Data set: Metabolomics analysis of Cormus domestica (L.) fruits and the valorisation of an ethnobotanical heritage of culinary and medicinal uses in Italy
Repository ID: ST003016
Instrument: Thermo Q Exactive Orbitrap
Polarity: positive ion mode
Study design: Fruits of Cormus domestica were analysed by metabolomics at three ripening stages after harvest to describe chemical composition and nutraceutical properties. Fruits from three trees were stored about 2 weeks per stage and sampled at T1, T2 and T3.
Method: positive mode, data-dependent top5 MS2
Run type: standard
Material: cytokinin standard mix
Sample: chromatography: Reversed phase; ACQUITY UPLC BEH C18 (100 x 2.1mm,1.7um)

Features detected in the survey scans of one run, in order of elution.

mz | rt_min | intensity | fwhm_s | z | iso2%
186.9580 | 13.75 | 2.4e5 | 42 | - | -
112.9575 | 13.75 | 1.9e5 | 14 | - | -
153.0071 | 13.75 | 1.7e5 | 24 | - | -
90.9766 | 13.77 | 6.9e5 | 4 | - | -
226.9513 | 13.77 | 5.8e5 | 3 | - | -
192.9759 | 13.77 | 1.7e5 | 12 | - | -
141.9209 | 13.77 | 1.6e5 | 12 | - | -
187.0571 | 13.77 | 1.6e5 | 7 | - | -
135.1167 | 13.77 | 1.6e5 | 17 | - | -
171.0623 | 13.77 | 1.6e5 | 22 | - | -
130.9324 | 13.77 | 1.5e5 | 12 | - | -
109.9586 | 13.77 | 1.5e5 | 16 | - | -
273.1671 | 13.77 | 1.5e5 | 5 | - | -
106.9632 | 13.77 | 1.5e5 | 14 | - | -
299.2580 | 13.77 | 1.5e5 | 8 | - | -
100.0392 | 13.77 | 1.4e5 | 32 | - | -
142.0861 | 13.77 | 1.3e5 | 16 | - | -
298.2820 | 13.79 | 1.7e5 | 10 | - | -
304.2998 | 13.81 | 1.6e5 | 7 | - | -
149.0596 | 13.82 | 1.3e5 | 13 | - | -
148.9757 | 13.83 | 9.0e5 | 63 | - | -
209.9819 | 13.83 | 2.1e5 | 59 | - | -
297.0825 | 13.83 | 1.4e5 | 11 | - | -
174.0760 | 13.83 | 1.4e5 | 24 | - | -
133.0647 | 13.83 | 1.2e5 | 7 | - | -
162.9914 | 13.85 | 6.5e5 | 4 | - | -
119.0603 | 13.85 | 1.5e5 | 14 | - | -
117.1021 | 13.85 | 1.3e5 | 7 | - | -
197.1534 | 13.86 | 1.4e5 | 5 | - | -
215.1640 | 13.89 | 1.3e5 | 9 | - | -
189.0048 | 13.93 | 2.1e5 | 66 | - | -
299.2581 | 13.93 | 1.6e5 | 20 | - | -
160.0967 | 13.93 | 1.5e5 | 5 | - | -
139.9765 | 13.93 | 1.4e5 | 7 | - | -
125.9861 | 13.94 | 1.1e6 | 12 | - | -
112.0756 | 13.99 | 1.3e5 | 4 | - | -
284.2947 | 14.00 | 1.3e5 | 6 | - | -
165.0546 | 14.01 | 1.5e5 | 40 | - | -
143.0814 | 14.01 | 1.4e5 | 16 | - | -
201.1484 | 14.01 | 1.4e5 | 26 | - | -
113.0960 | 14.01 | 1.3e5 | 44 | - | -
183.1378 | 14.01 | 1.3e5 | 7 | - | -
159.1378 | 14.03 | 1.3e5 | 5 | - | -
181.1222 | 14.03 | 1.2e5 | 12 | - | -
152.9973 | 14.04 | 1.5e5 | 35 | - | -
215.9384 | 14.04 | 1.4e5 | 7 | - | -
119.0338 | 14.04 | 1.2e5 | 24 | - | -
251.1852 | 14.04 | 1.2e5 | 14 | - | -
116.9661 | 14.05 | 1.7e5 | 35 | - | -
155.9745 | 14.05 | 1.5e5 | 37 | - | -
131.9296 | 14.05 | 1.3e5 | 15 | - | -
187.9640 | 14.05 | 1.2e5 | 14 | - | -
149.9403 | 14.07 | 1.6e5 | 63 | - | -
191.0549 | 14.08 | 1.3e5 | 12 | - | -
73.0283 | 14.08 | 1.2e5 | 19 | - | -
149.0596 | 14.08 | 1.1e5 | 7 | - | -
107.9503 | 14.09 | 1.4e5 | 22 | - | -
98.0317 | 14.09 | 1.3e5 | 3 | - | -
93.0546 | 14.11 | 1.1e5 | 18 | - | -
117.9456 | 14.12 | 1.1e5 | 11 | - | -
163.9401 | 14.14 | 1.9e5 | 64 | - | -
207.0479 | 14.15 | 2.2e5 | 68 | - | -
149.0447 | 14.15 | 1.3e5 | 42 | - | -
153.9557 | 14.18 | 1.7e5 | 49 | - | -
186.9575 | 14.18 | 1.6e5 | 8 | - | -
134.9868 | 14.18 | 1.5e5 | 45 | - | -
166.9863 | 14.18 | 1.2e5 | 8 | - | -
127.0347 | 14.19 | 1.5e5 | 5 | - | -
125.0709 | 14.19 | 1.4e5 | 35 | - | -
80.9395 | 14.19 | 1.4e5 | 6 | - | -
298.2821 | 14.19 | 1.4e5 | 10 | - | -
117.1022 | 14.19 | 1.3e5 | 12 | - | -
197.1535 | 14.19 | 1.2e5 | 5 | - | -
160.0967 | 14.19 | 1.2e5 | 14 | - | -
159.1572 | 14.19 | 1.2e5 | 7 | - | -
88.9524 | 14.19 | 1.1e5 | 5 | - | -
300.2978 | 14.21 | 2.4e5 | 65 | - | -
147.0439 | 14.21 | 1.6e5 | 29 | - | -
79.0178 | 14.23 | 1.6e5 | 11 | - | -
112.0504 | 14.25 | 1.4e5 | 49 | - | -
174.0760 | 14.25 | 1.2e5 | 6 | - | -
173.0419 | 14.25 | 1.1e5 | 5 | - | -
145.1222 | 14.26 | 1.6e5 | 32 | - | -
155.9745 | 14.26 | 1.2e5 | 20 | - | -
171.0626 | 14.27 | 1.4e5 | 17 | - | -
222.9746 | 14.29 | 1.5e5 | 50 | - | -
123.0138 | 14.29 | 1.2e5 | 7 | - | -
284.2948 | 14.30 | 1.3e5 | 6 | - | -
181.1222 | 14.30 | 1.3e5 | 11 | - | -
213.1847 | 14.30 | 1.2e5 | 11 | - | -
90.0549 | 14.30 | 1.2e5 | 31 | - | -
159.1379 | 14.30 | 1.2e5 | 4 | - | -
269.2110 | 14.31 | 1.1e5 | 6 | - | -
125.9861 | 14.33 | 1.4e6 | 19 | - | -
186.9571 | 14.33 | 1.7e5 | 25 | - | -
98.0317 | 14.33 | 1.2e5 | 10 | - | -
112.9575 | 14.34 | 1.3e5 | 6 | - | -
197.1535 | 14.34 | 1.2e5 | 11 | - | -
128.1432 | 14.34 | 1.2e5 | 17 | - | -
112.0756 | 14.34 | 1.1e5 | 13 | - | -
108.0443 | 14.34 | 1.1e5 | 9 | - | -
93.0546 | 14.36 | 1.2e5 | 7 | - | -
106.9631 | 14.37 | 1.3e5 | 39 | - | -
127.0348 | 14.37 | 1.2e5 | 20 | - | -
107.0007 | 14.38 | 1.3e5 | 18 | - | -
120.0443 | 14.41 | 1.1e5 | 31 | - | -
115.0501 | 14.42 | 1.3e5 | 12 | - | -
106.0862 | 14.42 | 1.2e5 | 16 | - | -
130.9324 | 14.44 | 1.6e5 | 48 | - | -
103.0753 | 14.44 | 1.1e5 | 7 | - | -
150.9560 | 14.45 | 1.3e5 | 21 | - | -
143.0814 | 14.47 | 1.4e5 | 24 | - | -
284.2948 | 14.47 | 1.1e5 | 7 | - | -
86.0316 | 14.48 | 1.5e5 | 66 | - | -
130.0168 | 14.51 | 1.3e5 | 7 | - | -
159.1572 | 14.53 | 1.2e5 | 18 | - | -
213.1847 | 14.53 | 1.1e5 | 5 | - | -
173.0421 | 14.56 | 1.1e5 | 16 | - | -
159.1379 | 14.56 | 1.0e5 | 8 | - | -
158.9720 | 14.57 | 1.4e5 | 8 | - | -
145.9855 | 14.57 | 1.2e5 | 15 | - | -
148.9757 | 14.59 | 8.0e5 | 23 | - | -
210.1124 | 14.59 | 1.3e5 | 8 | - | -
138.0913 | 14.59 | 1.2e5 | 7 | - | -
88.9683 | 14.59 | 1.2e5 | 9 | - | -
112.9575 | 14.60 | 1.4e5 | 13 | - | -
191.0226 | 14.60 | 1.3e5 | 41 | - | -
269.2110 | 14.63 | 1.3e5 | 23 | - | -
175.9766 | 14.63 | 1.1e5 | 16 | - | -
127.9640 | 14.64 | 1.2e5 | 20 | - | -
166.0862 | 14.66 | 1.1e5 | 7 | - | -
186.9574 | 14.67 | 1.6e5 | 21 | - | -
160.9768 | 14.67 | 1.2e5 | 18 | - | -
213.1847 | 14.67 | 1.1e5 | 8 | - | -
165.0546 | 14.67 | 1.1e5 | 11 | - | -
284.2947 | 14.70 | 1.4e5 | 21 | - | -
299.2581 | 14.70 | 1.3e5 | 33 | - | -
154.0861 | 14.70 | 1.1e5 | 3 | - | -
174.0760 | 14.71 | 1.2e5 | 20 | - | -
185.1174 | 14.71 | 1.1e5 | 16 | - | -
117.1022 | 14.71 | 1.1e5 | 7 | - | -
138.0913 | 14.73 | 1.2e5 | 10 | - | -
197.1535 | 14.73 | 1.1e5 | 19 | - | -
160.0055 | 14.73 | 9.8e4 | 6 | - | -
235.2054 | 14.75 | 1.2e5 | 13 | - | -
119.9868 | 14.78 | 1.1e5 | 9 | - | -
189.0048 | 14.78 | 1.1e5 | 8 | - | -
153.0069 | 14.81 | 1.2e5 | 7 | - | -
209.9819 | 14.81 | 1.1e5 | 7 | - | -
149.0446 | 14.83 | 9.8e4 | 7 | - | -
213.1847 | 14.88 | 1.1e5 | 7 | - | -
124.0756 | 14.88 | 1.1e5 | 11 | - | -
210.1124 | 14.89 | 1.0e5 | 5 | - | -
195.1129 | 14.92 | 1.1e5 | 13 | - | -
120.0443 | 14.93 | 1.2e5 | 8 | - | -
